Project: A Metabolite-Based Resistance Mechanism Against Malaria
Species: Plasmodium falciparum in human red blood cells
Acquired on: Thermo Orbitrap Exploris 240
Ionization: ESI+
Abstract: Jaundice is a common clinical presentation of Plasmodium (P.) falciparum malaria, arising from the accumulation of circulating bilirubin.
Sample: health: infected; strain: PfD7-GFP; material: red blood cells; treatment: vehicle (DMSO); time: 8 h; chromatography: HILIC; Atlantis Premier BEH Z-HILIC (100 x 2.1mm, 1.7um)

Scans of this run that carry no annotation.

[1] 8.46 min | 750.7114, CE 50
80.9477:100 82.9451:20 90.9768:28 99.0185:14 101.8511:14 216.9222:46 487.7680:16 611.5419:16 711.0452:17

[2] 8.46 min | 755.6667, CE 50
94.2639:90 142.7242:100 205.6331:90 527.6027:99

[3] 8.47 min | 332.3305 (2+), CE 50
80.9477:78 90.9770:10 91.0541:100 92.0580:6 94.1478:4 111.2325:3 118.9444:3 181.2838:3 240.2677:24 332.3310:59 346.9303:3 447.9825:4

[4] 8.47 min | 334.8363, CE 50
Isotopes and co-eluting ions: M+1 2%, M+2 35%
80.9477:100 82.9448:42 90.9770:15 126.8502:7 139.1535:5

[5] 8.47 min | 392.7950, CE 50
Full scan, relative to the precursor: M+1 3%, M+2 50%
80.9477:100 82.9447:29 90.9770:5 178.9098:3 206.8946:6 323.2152:3

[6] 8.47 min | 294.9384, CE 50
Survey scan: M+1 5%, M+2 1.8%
90.9765:100 158.9636:16 162.7150:3

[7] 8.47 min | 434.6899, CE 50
68.0941:59 79.0496:45 80.9482:100 82.9451:100 104.0452:50 131.0022:48 240.0501:47 430.4937:47

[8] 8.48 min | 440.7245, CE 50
54.7327:14 70.8482:16 75.8803:15 80.9475:100 212.6842:18

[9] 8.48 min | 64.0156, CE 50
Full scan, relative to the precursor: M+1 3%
53.0862:7 64.0157:100

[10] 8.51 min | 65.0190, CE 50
40.7434:94 41.6810:86 42.0331:88 42.0359:80 42.1673:86 43.8500:84 43.9500:86 44.0630:81 45.7979:82 46.6856:88 47.6336:93 47.7372:82 47.9555:93 48.5786:89 50.4721:85 50.5953:86 52.6519:87 55.7932:84 56.3237:100 58.0544:91 62.5686:81 62.9379:88

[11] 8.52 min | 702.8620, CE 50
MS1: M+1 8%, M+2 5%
90.9766:100 158.9641:42 226.9514:81 244.9848:3

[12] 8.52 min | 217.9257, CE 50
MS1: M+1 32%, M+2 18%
80.9476:100 82.9443:12 90.9765:13 95.9236:13 176.0032:14
